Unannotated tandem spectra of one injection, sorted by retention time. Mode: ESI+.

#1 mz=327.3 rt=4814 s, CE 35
strong (>30%): 310.2
medium (5-30%): 282.1 292.3 214.1 311.1
weak (<5%): 250.3 228.1

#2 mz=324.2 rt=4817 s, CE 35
strong (>30%): 268.1

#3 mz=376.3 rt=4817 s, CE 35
strong (>30%): 341.2 358.3 151.0 359.0 376.3 327.4
medium (5-30%): 326.6 355.4 367.0 328.4 339.6 272.3 344.8 332.4 283.4 223.0 122.9 262.3 308.5 363.9 211.2 133.0 265.2 293.4 299.1 127.3 303.5 227.2

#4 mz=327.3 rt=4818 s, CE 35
strong (>30%): 310.2
medium (5-30%): 282.2 250.2
weak (<5%): 228.2 311.1 214.2

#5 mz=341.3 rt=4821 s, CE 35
strong (>30%): 325.2
weak (<5%): 307.2

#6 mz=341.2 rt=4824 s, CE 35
strong (>30%): 325.2
medium (5-30%): 324.6 307.2

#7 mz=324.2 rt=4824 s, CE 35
strong (>30%): 268.1

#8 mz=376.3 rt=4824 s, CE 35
strong (>30%): 358.4 359.3 341.0 327.3 357.3
medium (5-30%): 150.9 328.5 308.7 279.3 341.8 330.5 227.3 121.2 360.2 275.3 270.3 289.3 214.9 296.1 322.6 178.4 319.1 331.1 186.9 169.1 263.3 316.0 317.0

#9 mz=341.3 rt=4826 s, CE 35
strong (>30%): 325.2
medium (5-30%): 307.2

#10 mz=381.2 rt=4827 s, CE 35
strong (>30%): 363.2
medium (5-30%): 323.3

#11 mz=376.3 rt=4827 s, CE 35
strong (>30%): 359.0 341.2 357.9
medium (5-30%): 150.9 331.3 313.4 332.4 319.3 167.2 327.3 284.1 333.3 277.2 280.3 241.0 191.1 264.3 328.4 276.2 133.0 342.4
weak (<5%): 125.0 136.8 305.3 267.1 330.1 183.2

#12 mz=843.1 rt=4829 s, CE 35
strong (>30%): 796.1 383.9 653.4 626.6 437.2 769.9 727.3 498.6 826.5 716.6 523.6 681.5 647.7 685.8 567.4 325.5 522.1 806.6 328.3 785.7 781.0 253.1 642.9 825.0 514.6 824.3
medium (5-30%): 506.2 563.3

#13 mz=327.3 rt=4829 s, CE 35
strong (>30%): 310.2
medium (5-30%): 250.3 282.3 311.1
weak (<5%): 300.2 129.1 214.2

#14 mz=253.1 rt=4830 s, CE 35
strong (>30%): 236.0 152.0 151.0 206.0 218.1
medium (5-30%): 226.1 208.0 121.9 176.1 225.0 162.1 188.0 156.1 142.0 150.3 146.1 198.0 130.1 168.0 239.1 147.9 129.0 190.1 193.9 144.2 219.2 172.2 179.7

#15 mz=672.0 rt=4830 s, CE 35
strong (>30%): 653.4 271.1 609.5 626.2 553.4 551.3
medium (5-30%): 469.5 578.3 295.3 600.0 573.8 594.2 597.2 638.6 373.2 379.5 499.4 453.0 625.0 383.3 481.5 486.6 485.3 516.4 617.1 558.1 462.1 415.5

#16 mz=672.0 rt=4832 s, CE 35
strong (>30%): 271.1 365.5 654.4 625.3 523.4 417.2 653.7 435.2 544.2 221.1 301.3
medium (5-30%): 627.7 597.4 514.5 325.4 409.4 635.9 411.1 630.4 629.2 271.9 443.2 423.2 349.3 439.5 609.1 214.1 586.5

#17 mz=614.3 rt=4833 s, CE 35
strong (>30%): 572.1 555.2 596.3 411.1 569.9 570.8 439.1 250.9 206.0 597.1 556.1 233.3 289.1 510.2 193.0 367.3 492.6 209.2 383.1 587.4
medium (5-30%): 578.7 269.5 553.4 605.8 564.6 236.9 395.0 573.2

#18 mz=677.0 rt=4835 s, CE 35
strong (>30%): 659.3 433.5 658.5 459.1 614.5 219.3 341.3 373.1 529.7 617.5 383.4 351.2 399.5
medium (5-30%): 565.5 215.2 649.4 485.5 531.2 605.3 603.3 583.6 645.8 585.1 544.4 440.8 273.4 450.4 279.3

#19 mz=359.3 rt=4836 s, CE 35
strong (>30%): 341.3 340.6
medium (5-30%): 251.3 265.3
weak (<5%): 313.3 323.5

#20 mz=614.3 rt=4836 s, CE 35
strong (>30%): 555.2 572.3 573.3 568.1 596.1 590.5 373.3 443.5
medium (5-30%): 581.6 449.6 487.4 578.0 493.6 597.8 559.4 327.9 267.4 328.5 180.2 278.2 415.5 505.9 591.4 365.9 594.7 541.4 587.3 458.5

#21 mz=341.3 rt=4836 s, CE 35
strong (>30%): 324.3
medium (5-30%): 323.5

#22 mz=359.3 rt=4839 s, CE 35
strong (>30%): 341.4 340.7
medium (5-30%): 323.3 251.2 265.2
weak (<5%): 342.3

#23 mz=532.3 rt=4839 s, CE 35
strong (>30%): 514.6 353.3 500.9 524.0 318.3 465.2 384.4 441.9 515.4 433.8 373.3 406.8
medium (5-30%): 365.2 513.8 497.9 335.2 445.3 329.0 487.2 425.3 475.3 338.7 262.3 307.3 506.7 473.7 359.5 342.3

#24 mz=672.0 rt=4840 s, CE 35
strong (>30%): 653.4 507.4 271.2 467.2
medium (5-30%): 610.0 572.5 409.2 221.3 499.0 384.3 321.2 566.7 636.2 293.7 625.7 323.2 407.3 567.3 356.4 537.2 377.2 351.1 423.3 583.5 618.2 622.5 265.3 573.1

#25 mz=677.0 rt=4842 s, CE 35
strong (>30%): 658.3 515.6 415.3 455.4 659.2 645.0 575.6 429.9 347.3 641.6 408.5 572.0 487.3 253.3
medium (5-30%): 600.1 616.4 603.5 623.0 384.3 629.4 491.5 401.8 418.2 403.4 341.2 407.5 409.6 619.4

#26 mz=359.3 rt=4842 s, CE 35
strong (>30%): 341.3
medium (5-30%): 340.6 265.3 251.2
weak (<5%): 271.2 323.3

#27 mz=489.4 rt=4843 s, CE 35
strong (>30%): 472.2
medium (5-30%): 454.4 426.2 408.4 453.7 201.3 435.4 377.2 427.1 445.2 473.2
weak (<5%): 436.4 444.2 381.1 462.9

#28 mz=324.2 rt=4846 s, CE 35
strong (>30%): 268.1

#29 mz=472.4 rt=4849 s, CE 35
strong (>30%): 454.1 408.2 426.1
medium (5-30%): 205.1 407.6 390.5 206.2 201.1 247.0 410.3 202.1 436.5
weak (<5%): 396.2 207.1 248.0

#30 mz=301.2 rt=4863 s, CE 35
strong (>30%): 198.0
weak (<5%): 259.0

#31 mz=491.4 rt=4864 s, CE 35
strong (>30%): 473.3 472.7
medium (5-30%): 455.2 427.2 409.3

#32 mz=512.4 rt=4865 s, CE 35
strong (>30%): 494.3 424.0 468.3 502.9 476.4 453.1 470.6
medium (5-30%): 243.0 355.5 410.2 295.2 340.0 495.2 481.3 398.4 313.0 375.2 324.2 381.0 305.8 390.2 352.4 220.2 484.6 429.4 296.6 435.2 354.2

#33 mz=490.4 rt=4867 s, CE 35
strong (>30%): 472.3
medium (5-30%): 471.1 454.2 426.3 453.3 408.3 425.3
weak (<5%): 236.1

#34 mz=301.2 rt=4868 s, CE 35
strong (>30%): 198.0
weak (<5%): 259.0

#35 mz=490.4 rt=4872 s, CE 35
strong (>30%): 472.4 471.7
medium (5-30%): 454.3 453.4 408.4 426.4 236.1
weak (<5%): 425.8 202.2

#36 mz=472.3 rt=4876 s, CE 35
strong (>30%): 454.2 408.4 426.2
medium (5-30%): 436.4 205.0 407.8 201.2 202.2 206.1 247.3
weak (<5%): 191.1 218.9 390.5 410.4

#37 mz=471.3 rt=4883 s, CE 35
strong (>30%): 454.2 408.2
medium (5-30%): 426.2 436.5 431.1 217.8 218.9 255.0 283.1 188.2 201.5 367.4 390.3 205.2 206.3 455.4 247.1 435.5 463.3 363.0
weak (<5%): 207.5 403.1 430.0 348.3 383.9 278.0

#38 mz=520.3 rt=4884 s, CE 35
strong (>30%): 184.0 502.4

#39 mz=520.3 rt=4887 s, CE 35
strong (>30%): 184.0 502.4

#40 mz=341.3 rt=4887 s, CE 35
strong (>30%): 325.2
medium (5-30%): 307.3

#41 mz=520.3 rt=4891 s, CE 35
strong (>30%): 184.0 502.4

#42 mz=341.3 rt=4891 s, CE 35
strong (>30%): 325.2
medium (5-30%): 307.3

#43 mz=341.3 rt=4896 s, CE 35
strong (>30%): 325.2
medium (5-30%): 307.3

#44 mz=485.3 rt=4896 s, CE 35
strong (>30%): 467.2 235.1 439.2 352.4 460.9 418.5 444.2 288.2 367.3 206.1 407.6
medium (5-30%): 400.8 457.1 279.1 313.3 341.1 325.1 237.1 451.4 371.3 257.2 353.1 181.2 427.3 271.2 236.0 447.1 359.4

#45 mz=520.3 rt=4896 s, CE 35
strong (>30%): 184.0 504.4 185.0
medium (5-30%): 186.1 503.8

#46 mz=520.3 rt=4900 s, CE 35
strong (>30%): 184.0 504.4 184.9 503.3
medium (5-30%): 186.0

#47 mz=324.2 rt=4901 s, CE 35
strong (>30%): 268.1

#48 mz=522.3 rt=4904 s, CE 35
strong (>30%): 504.5 184.0 185.0
medium (5-30%): 186.0 503.5
weak (<5%): 502.4

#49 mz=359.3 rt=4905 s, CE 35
strong (>30%): 341.2
medium (5-30%): 251.2 323.3 265.2 247.2

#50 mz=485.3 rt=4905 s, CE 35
strong (>30%): 467.3
medium (5-30%): 398.3 422.1 462.3 441.3 436.5 442.2 407.3 223.1 476.3 397.5 279.0 378.0 211.2 428.3 423.3 322.9 369.2 439.4 307.3 197.0 393.3 289.3 253.2 319.5 425.2 469.7 299.2

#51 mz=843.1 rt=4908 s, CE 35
strong (>30%): 824.7 825.5 677.3 754.4 624.4 704.7 657.8 797.7 613.0
medium (5-30%): 788.3 686.4 481.2 709.4 807.8 679.0 600.9 463.9 706.7 609.3 675.4 311.2 313.4 778.9 554.4 650.1 663.6 750.8 567.2

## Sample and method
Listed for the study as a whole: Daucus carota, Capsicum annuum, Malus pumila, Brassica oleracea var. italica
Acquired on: LTQ-FT (Thermo Fisher Scientific)
Sample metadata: organism: Fragaria x ananassa; tissue: fruit; isolate: KDRI2022_SE62_KP015
Title: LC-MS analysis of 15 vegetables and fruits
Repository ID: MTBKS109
